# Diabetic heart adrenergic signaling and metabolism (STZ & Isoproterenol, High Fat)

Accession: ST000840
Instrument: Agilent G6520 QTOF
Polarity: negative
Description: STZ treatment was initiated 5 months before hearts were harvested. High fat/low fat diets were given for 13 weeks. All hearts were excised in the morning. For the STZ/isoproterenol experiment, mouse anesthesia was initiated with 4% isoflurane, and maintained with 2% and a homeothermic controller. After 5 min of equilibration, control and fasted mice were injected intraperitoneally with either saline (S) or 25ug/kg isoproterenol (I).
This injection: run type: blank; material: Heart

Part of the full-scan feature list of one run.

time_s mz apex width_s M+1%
376 740.633 2.0e3 24 -
376 566.730 2.0e3 16 -
376 626.670 1.7e3 19 -
376 322.953 1.7e3 5 -
376 858.539 1.7e3 20 -
376 692.648 1.6e3 10 -
376 788.629 1.6e3 14 -
376 570.707 1.3e3 23 -
376 884.563 1.3e3 13 -
377 634.679 2.8e3 20 -
377 264.915 2.1e3 22 -
377 841.528 2.0e3 10 -
377 848.541 1.8e3 9 -
377 720.673 1.7e3 25 -
377 826.628 1.4e3 18 -
377 964.500 1.4e3 11 -
378 468.841 2.7e3 26 -
378 632.683 2.3e3 25 -
378 604.764 2.2e3 26 -
378 798.590 1.9e3 11 -
378 858.527 1.8e3 24 -
378 584.676 1.6e3 24 -
378 672.691 1.6e3 11 -
378 802.563 1.5e3 10 -
378 884.576 1.5e3 9 -
378 530.714 1.5e3 10 -
378 796.593 1.5e3 14 -
378 690.640 1.4e3 22 -
379 262.918 5.5e3 42 -
379 330.886 2.0e3 41 -
379 251.952 1.5e3 33 -
379 856.564 1.5e3 14 -
379 872.538 1.5e3 15 -
379 800.579 1.5e3 17 -
379 96.916 1.4e3 23 -
380 616.721 2.6e3 10 -
380 320.875 2.1e3 29 -
380 426.836 2.0e3 29 -
380 492.805 1.9e3 29 -
380 388.842 1.8e3 23 -
380 952.555 1.4e3 18 -
381 362.882 3.5e3 23 -
381 498.802 2.5e3 38 -
381 282.880 2.5e3 29 -
381 470.838 1.8e3 25 -
381 886.581 1.5e3 6 -
381 428.836 1.4e3 25 -
381 444.803 1.4e3 15 -
382 346.915 2.3e3 49 -
382 566.744 1.7e3 6 -
382 185.033 1.5e3 12 -
382 160.990 1.5e3 10 -
382 819.538 1.5e3 6 -
383 280.883 3.7e3 29 -
383 386.844 2.5e3 28 -
383 402.872 2.2e3 24 -
383 662.720 2.1e3 13 -
383 844.582 2.0e3 19 -
383 333.953 1.6e3 34 -
383 306.015 1.6e3 12 -
383 322.874 1.6e3 25 -
383 730.685 1.6e3 9 -
383 446.881 1.5e3 19 -
383 528.884 1.3e3 10 -
384 484.875 2.4e3 21 -
384 836.641 1.7e3 10 -
384 857.515 1.6e3 17 -
384 848.568 1.6e3 5 -
385 364.879 2.5e3 28 -
385 334.883 2.0e3 29 -
385 296.913 1.9e3 21 -
385 710.717 1.7e3 23 -
385 822.597 1.5e3 18 -
385 902.574 1.4e3 7 -
385 298.911 1.4e3 12 -
385 576.797 1.4e3 10 -
386 344.919 5.9e3 51 -
386 404.955 1.8e3 38 -
386 415.953 1.6e3 32 -
386 238.953 1.5e3 31 -
386 349.983 1.5e3 11 -
386 494.803 1.4e3 21 -
386 807.955 1.3e3 10 -
387 590.908 3.2e3 12 -
387 434.849 2.9e3 45 -
387 622.784 2.5e3 8 -
387 925.560 1.8e3 46 -
387 486.869 1.7e3 18 -
387 857.491 1.5e3 20 -
388 410.887 5.6e3 44 -
388 508.831 1.9e3 21 -
388 474.841 1.7e3 34 -
388 338.920 1.7e3 23 -
388 658.835 1.4e3 5 -
389 738.514 4.6e3 57 -
389 635.187 2.4e3 56 57
389 494.887 2.3e3 50 -
389 412.885 2.1e3 50 -
389 282.962 1.5e3 6 -
390 450.878 3.5e3 28 -
390 506.814 2.4e3 60 -
390 444.883 2.4e3 29 -
390 526.884 2.1e3 40 -
390 322.955 2.0e3 42 -
390 381.960 1.8e3 48 -
390 165.033 1.7e3 12 -
390 552.842 1.6e3 19 -
390 685.574 1.6e3 11 -
390 634.832 1.5e3 8 -
391 492.888 5.5e3 25 -
391 632.923 2.4e3 11 -
391 540.810 2.0e3 24 -
391 566.873 1.9e3 29 -
391 752.789 1.7e3 5 -
391 444.114 1.6e3 26 -
391 819.517 1.5e3 9 -
391 446.960 1.5e3 20 -
392 426.920 5.5e3 45 -
392 640.521 3.9e3 132 -
392 959.944 1.5e3 88 -
392 688.520 1.5e3 13 -
392 716.859 1.4e3 6 -
392 333.192 1.4e3 30 -
392 592.914 1.3e3 12 -
393 682.560 4.6e3 133 -
393 310.922 4.0e3 89 -
393 655.483 3.8e3 92 -
393 614.506 3.3e3 37 53
393 684.568 3.3e3 40 -
393 376.892 3.0e3 74 -
393 546.804 1.9e3 34 -
393 518.847 1.6e3 16 -
393 387.929 1.4e3 6 -
394 147.988 3.8e3 35 -
394 679.487 3.8e3 103 -
394 217.020 3.2e3 18 -
394 683.533 2.3e3 23 -
394 451.962 1.9e3 14 -
394 658.541 1.9e3 12 -
394 740.512 1.8e3 40 -
394 600.843 1.5e3 14 -
395 210.026 2.2e3 56 -
395 522.846 1.6e3 47 -
395 534.878 1.5e3 20 -
395 137.017 1.4e3 22 -
396 612.777 2.5e3 52 -
396 683.544 2.4e3 11 -
396 575.963 2.3e3 6 -
396 416.883 2.2e3 53 -
396 463.957 2.1e3 29 -
396 616.855 2.0e3 6 -
396 139.977 1.7e3 18 -
396 640.836 1.4e3 5 -
396 670.563 1.4e3 24 -
397 739.511 3.8e3 68 -
397 275.996 3.5e3 57 -
397 793.532 2.8e3 54 54
397 604.837 2.6e3 7 -
397 616.468 2.3e3 50 -
397 657.521 2.1e3 38 -
397 435.935 1.9e3 77 -
397 658.870 1.8e3 12 -
398 681.493 4.5e3 109 -
398 687.519 2.7e3 78 -
398 648.866 1.9e3 9 -
398 682.834 1.9e3 14 -
398 643.520 1.4e3 18 -
399 738.874 3.7e3 16 -
399 498.883 3.2e3 82 -
399 366.039 2.4e3 57 -
399 722.838 1.8e3 6 -
399 171.037 1.7e3 26 -
399 641.522 1.6e3 13 -
399 369.226 1.6e3 22 -
399 377.070 1.5e3 31 -
399 764.827 1.5e3 7 -
400 439.996 4.5e3 40 -
400 284.039 3.4e3 68 -
400 164.969 3.3e3 129 -
400 470.925 2.7e3 40 -
400 588.817 2.4e3 67 -
400 503.950 1.6e3 19 -
400 916.773 1.6e3 4 -
400 657.974 1.6e3 9 -
400 256.223 1.4e3 11 -
400 988.706 1.4e3 10 -
401 199.059 2.9e3 36 -
401 479.987 2.9e3 37 -
401 653.464 2.3e3 46 -
401 792.797 1.9e3 5 -
401 844.557 1.7e3 21 -
402 696.945 4.7e3 10 -
402 458.891 4.6e3 84 -
402 521.997 3.2e3 37 -
402 683.543 2.8e3 17 -
402 616.873 2.0e3 13 -
402 658.533 1.9e3 11 -
402 599.921 1.8e3 10 -
402 729.853 1.6e3 5 -
402 882.741 1.6e3 21 -
402 1028.706 1.5e3 9 -
402 503.944 1.5e3 14 -
402 127.041 1.5e3 23 -
402 704.487 1.4e3 12 -
402 534.967 1.4e3 10 -
403 670.817 2.7e3 99 -
403 672.905 2.6e3 7 -
403 397.987 2.5e3 45 -
403 628.815 2.2e3 19 -
403 315.988 2.2e3 56 -
403 585.945 1.9e3 28 -
403 641.514 1.8e3 13 -
403 798.843 1.6e3 9 -
403 698.865 1.6e3 13 -
403 776.784 1.6e3 14 -
403 1004.710 1.4e3 4 -
403 870.812 1.4e3 10 -
403 765.863 1.4e3 9 -
403 741.875 1.3e3 9 -
404 357.996 4.6e3 43 -
404 88.035 4.2e3 42 -
404 604.847 2.9e3 80 -
404 545.955 2.4e3 34 -
404 858.753 1.8e3 10 -
404 705.876 1.7e3 8 -
404 818.818 1.4e3 6 -
405 392.922 5.7e3 86 -
405 334.036 3.0e3 41 -
405 603.988 2.8e3 27 -
405 198.065 1.9e3 82 -
405 874.794 1.8e3 6 -
405 628.828 1.7e3 10 -
405 546.811 1.6e3 11 -
405 787.860 1.5e3 6 -
405 667.929 1.5e3 16 -
405 730.847 1.4e3 12 -
405 697.919 1.4e3 11 -
405 659.900 1.4e3 15 -
405 811.834 1.3e3 9 -
406 99.001 4.6e3 148 -
406 643.982 2.4e3 21 -
406 710.826 2.2e3 9 -
406 680.491 1.9e3 39 -
406 740.869 1.6e3 6 -
406 608.881 1.6e3 17 -
406 842.821 1.5e3 6 -
406 784.830 1.3e3 7 -
407 217.021 2.5e3 15 -
407 641.520 1.8e3 25 -
407 538.026 1.5e3 16 -
407 654.871 1.3e3 9 -
408 778.925 3.2e3 10 -
408 685.996 2.0e3 6 -
408 133.043 1.6e3 11 -
408 886.825 1.6e3 17 -
409 482.853 2.8e3 73 -
409 456.027 2.6e3 40 -
409 369.966 2.2e3 42 -
409 651.896 2.2e3 10 -
409 510.004 2.1e3 22 -
409 667.942 1.8e3 12 -
409 682.845 1.6e3 9 -
409 898.774 1.6e3 7 -
409 746.845 1.5e3 15 -
410 663.880 2.1e3 17 -
410 999.845 1.7e3 12 -
410 648.873 1.6e3 11 -
410 1016.752 1.5e3 10 -
410 839.844 1.5e3 13 -
411 374.026 3.9e3 41 -
411 416.036 3.1e3 41 -
411 561.987 3.1e3 41 -
411 998.775 2.2e3 14 -
411 448.040 1.9e3 50 -
411 292.029 1.8e3 30 -
411 569.914 1.7e3 32 -
411 685.566 1.7e3 9 -
411 712.877 1.6e3 7 -
411 628.817 1.6e3 10 -
411 934.777 1.5e3 10 -
411 835.823 1.5e3 4 -
411 640.876 1.4e3 10 -
411 211.062 1.4e3 15 -
412 843.551 3.4e3 62 -
412 498.035 2.0e3 33 -
412 658.541 1.8e3 18 -
412 851.833 1.8e3 15 -
412 858.773 1.8e3 17 -
412 816.802 1.6e3 7 -
412 248.973 1.5e3 13 -
413 126.994 4.6e3 70 -
413 752.814 2.8e3 82 -
413 651.905 2.6e3 10 -
413 940.767 1.8e3 19 -
413 705.486 1.8e3 34 -
413 833.474 1.6e3 8 -
413 700.877 1.5e3 18 -
413 1070.690 1.4e3 17 -
414 1080.775 1.9e3 7 -
414 769.851 1.8e3 39 -
414 252.036 1.8e3 38 -
414 668.902 1.7e3 17 -
414 898.785 1.6e3 11 -
414 819.516 1.5e3 13 -
414 616.912 1.5e3 11 -
414 789.855 1.4e3 14 -
415 247.973 3.3e3 84 -
415 757.868 1.9e3 26 -
415 729.880 1.7e3 19 -
415 822.850 1.7e3 9 -
415 964.746 1.6e3 38 -
415 472.000 1.5e3 21 -
415 934.800 1.5e3 23 -
416 683.529 2.0e3 16 -
416 224.013 2.0e3 104 -
416 842.836 1.8e3 16 -
416 177.027 1.5e3 7 -
416 856.838 1.5e3 18 -
416 945.807 1.5e3 12 -
416 928.798 1.4e3 12 -
416 1003.817 1.4e3 11 -
417 329.974 4.3e3 117 -
417 564.853 4.1e3 73 -
417 686.845 4.0e3 78 -
417 863.833 1.9e3 14 -
417 667.934 1.6e3 9 -
417 634.012 1.6e3 17 -
417 779.906 1.4e3 7 -
418 580.883 4.8e3 78 -
418 839.855 2.1e3 18 -
418 710.833 2.0e3 11 -
418 596.862 1.8e3 55 -
418 630.906 1.8e3 19 -
419 627.938 2.8e3 32 -
419 787.874 2.5e3 33 -
419 262.920 2.2e3 13 -
419 851.844 2.1e3 4 -
419 760.859 1.9e3 43 -
419 845.876 1.8e3 12 -
419 634.904 1.8e3 14 -
419 872.516 1.7e3 42 -
419 888.818 1.7e3 32 -
419 688.886 1.5e3 9 -
419 821.869 1.5e3 13 -
419 910.803 1.5e3 16 -
420 827.879 2.9e3 43 -
420 130.045 2.8e3 93 -
420 1038.796 2.3e3 28 -
420 678.862 2.0e3 63 -
420 765.879 1.9e3 27 -
420 818.854 1.8e3 14 -
420 1027.795 1.6e3 10 -
420 828.834 1.5e3 16 -
420 876.841 1.4e3 10 -
420 866.822 1.4e3 16 -
420 1120.775 1.4e3 17 -
421 646.853 5.5e3 75 -
421 892.839 4.8e3 57 -
421 950.861 3.7e3 18 -
421 146.003 3.0e3 7 -
421 874.809 2.3e3 30 -
421 1022.766 1.8e3 21 -
421 671.888 1.8e3 17 -
421 1138.761 1.7e3 14 -
421 986.801 1.6e3 7 -
421 782.869 1.6e3 19 -
421 1010.770 1.5e3 10 -
421 1152.700 1.5e3 15 -
421 242.068 1.5e3 14 -
421 534.970 1.4e3 8 -
421 287.970 1.4e3 18 -
421 864.835 1.4e3 8 -
421 953.806 1.3e3 10 -
422 451.970 2.8e3 91 -
422 697.946 2.4e3 21 -
422 412.978 2.4e3 78 -
422 659.907 2.1e3 19 -
422 647.884 2.0e3 37 -
422 1162.750 1.7e3 9 -
422 859.838 1.6e3 18 -
422 844.546 1.6e3 21 -
422 1039.782 1.5e3 12 -
422 924.825 1.5e3 7 -
422 1058.763 1.4e3 16 -
423 810.847 5.2e3 67 -
423 974.827 3.6e3 34 -
423 285.086 2.6e3 88 -
423 922.549 2.5e3 52 63
423 991.867 1.9e3 24 -
423 739.927 1.7e3 8 -
423 791.893 1.7e3 12 -
423 193.045 1.7e3 23 -
423 618.914 1.6e3 21 -
423 586.934 1.5e3 8 -
423 1016.774 1.5e3 15 -
423 654.889 1.5e3 8 -
423 788.860 1.5e3 15 -
423 1122.730 1.4e3 8 -
424 143.014 3.8e3 126 -
424 709.921 3.1e3 35 -
